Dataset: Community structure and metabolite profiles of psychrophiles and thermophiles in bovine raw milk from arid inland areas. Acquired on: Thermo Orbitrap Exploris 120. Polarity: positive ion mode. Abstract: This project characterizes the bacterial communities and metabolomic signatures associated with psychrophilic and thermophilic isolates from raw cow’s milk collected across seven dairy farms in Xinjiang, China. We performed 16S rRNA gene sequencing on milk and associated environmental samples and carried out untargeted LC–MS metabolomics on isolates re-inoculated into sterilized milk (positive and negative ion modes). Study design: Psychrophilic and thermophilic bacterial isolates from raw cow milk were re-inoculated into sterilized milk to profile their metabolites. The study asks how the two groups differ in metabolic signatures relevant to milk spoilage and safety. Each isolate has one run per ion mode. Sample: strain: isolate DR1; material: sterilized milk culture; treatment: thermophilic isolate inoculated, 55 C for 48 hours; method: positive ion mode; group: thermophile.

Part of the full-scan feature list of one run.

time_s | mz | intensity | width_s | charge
47 | 487.0130 | 1.3e5 | 1 | -
47 | 156.9663 | 1.3e5 | 3 | -
47 | 517.0530 | 1.2e5 | 1 | -
47 | 659.0385 | 1.1e5 | 1 | -
47 | 591.0502 | 1.1e5 | 1 | -
47 | 501.0819 | 6.6e5 | 2 | 1
47 | 186.9566 | 5.8e5 | 3 | -
47 | 272.0658 | 5.1e5 | 2 | -
47 | 449.0681 | 3.5e5 | 2 | -
47 | 176.9723 | 3.0e5 | 3 | -
47 | 130.9666 | 2.7e5 | 3 | -
47 | 465.0307 | 2.5e5 | 1 | -
47 | 228.0577 | 2.1e5 | 2 | -
47 | 867.2371 | 1.7e5 | 2 | -
47 | 267.0458 | 1.6e5 | 2 | -
47 | 158.0032 | 1.5e5 | 4 | -
47 | 137.9877 | 1.4e5 | 2 | -
47 | 573.1520 | 1.3e5 | 1 | -
47 | 112.0181 | 1.0e5 | 2 | -
47 | 204.9672 | 6.1e4 | 1 | -
47 | 434.1189 | 5.3e5 | 2 | -
47 | 556.2222 | 5.3e5 | 2 | 1
47 | 705.1849 | 5.0e5 | 2 | 1
47 | 411.0995 | 5.0e5 | 2 | 1
47 | 443.0488 | 3.9e5 | 2 | -
47 | 427.0768 | 3.8e5 | 2 | -
47 | 442.1054 | 3.2e5 | 2 | 2
47 | 220.0688 | 3.2e5 | 2 | -
47 | 111.0204 | 2.8e5 | 2 | -
47 | 104.9925 | 2.5e5 | 1 | -
47 | 507.1562 | 2.5e5 | 2 | -
47 | 271.0401 | 2.3e5 | 1 | -
47 | 442.0412 | 2.2e5 | 2 | -
47 | 165.0137 | 2.0e5 | 1 | -
47 | 135.0031 | 1.9e5 | 1 | -
47 | 113.0711 | 1.7e5 | 2 | -
47 | 445.0493 | 1.6e5 | 1 | -
47 | 589.1295 | 1.5e5 | 2 | -
47 | 241.0089 | 1.5e5 | 1 | -
47 | 455.0771 | 1.3e5 | 2 | -
47 | 120.1021 | 9.3e4 | 2 | -
47 | 133.0609 | 8.1e4 | 2 | -
48 | 264.0771 | 6.9e5 | 2 | 2
48 | 456.0569 | 6.9e5 | 1 | -
48 | 151.0393 | 6.8e5 | 2 | -
48 | 524.1511 | 5.0e5 | 1 | 2
48 | 426.1305 | 4.6e5 | 2 | 2
48 | 219.5387 | 4.0e5 | 2 | -
48 | 497.1490 | 3.6e5 | 2 | -
48 | 775.2110 | 2.9e5 | 1 | -
48 | 154.9905 | 2.8e5 | 2 | -
48 | 869.2774 | 2.7e5 | 1 | -
48 | 110.0202 | 2.6e5 | 2 | -
48 | 432.1719 | 2.6e5 | 2 | -
48 | 383.1545 | 2.6e5 | 2 | -
48 | 515.1454 | 2.5e5 | 2 | -
48 | 291.0550 | 2.4e5 | 1 | -
48 | 470.0723 | 2.3e5 | 2 | -
48 | 523.1317 | 2.3e5 | 1 | -
48 | 113.5318 | 2.2e5 | 1 | -
48 | 220.5390 | 2.1e5 | 2 | -
48 | 293.0848 | 2.1e5 | 3 | -
48 | 236.0438 | 1.9e5 | 2 | -
48 | 219.0269 | 1.9e5 | 2 | -
48 | 720.1413 | 1.8e5 | 2 | 1
48 | 607.1406 | 1.8e5 | 1 | -
48 | 686.2037 | 1.7e5 | 1 | -
48 | 448.1672 | 1.7e5 | 1 | -
48 | 469.1535 | 1.6e5 | 2 | -
48 | 605.1777 | 1.5e5 | 1 | -
48 | 174.0451 | 1.5e5 | 1 | -
48 | 115.9643 | 1.5e5 | 3 | -
48 | 123.5359 | 1.5e5 | 1 | -
48 | 337.0221 | 1.4e5 | 1 | -
48 | 102.0551 | 1.3e5 | 2 | -
48 | 142.0341 | 1.1e5 | 1 | -
48 | 391.1274 | 1.0e5 | 1 | -
48 | 279.2325 | 9.7e4 | 12 | -
48 | 284.0249 | 9.5e4 | 1 | -
48 | 882.1955 | 9.3e4 | 2 | -
48 | 195.9433 | 7.9e4 | 1 | -
48 | 199.0254 | 6.6e5 | 1 | -
48 | 380.0901 | 6.1e5 | 1 | -
48 | 558.0890 | 6.0e5 | 2 | 1
48 | 138.5122 | 5.8e5 | 1 | -
48 | 435.1357 | 5.4e5 | 2 | 2
48 | 444.1415 | 5.4e5 | 1 | 2
48 | 371.0852 | 5.3e5 | 1 | -
48 | 275.0092 | 5.3e5 | 2 | -
48 | 134.0451 | 5.2e5 | 2 | -
48 | 143.0504 | 5.1e5 | 2 | -
48 | 482.1853 | 5.0e5 | 3 | 1
48 | 516.1623 | 5.0e5 | 1 | 2
48 | 318.0896 | 4.9e5 | 1 | -
48 | 274.0817 | 4.5e5 | 1 | -
48 | 451.1106 | 4.5e5 | 1 | 1
48 | 148.0607 | 4.3e5 | 1 | -
48 | 738.1523 | 4.1e5 | 2 | 1
48 | 279.9882 | 3.9e5 | 2 | -
48 | 293.0640 | 3.8e5 | 2 | -
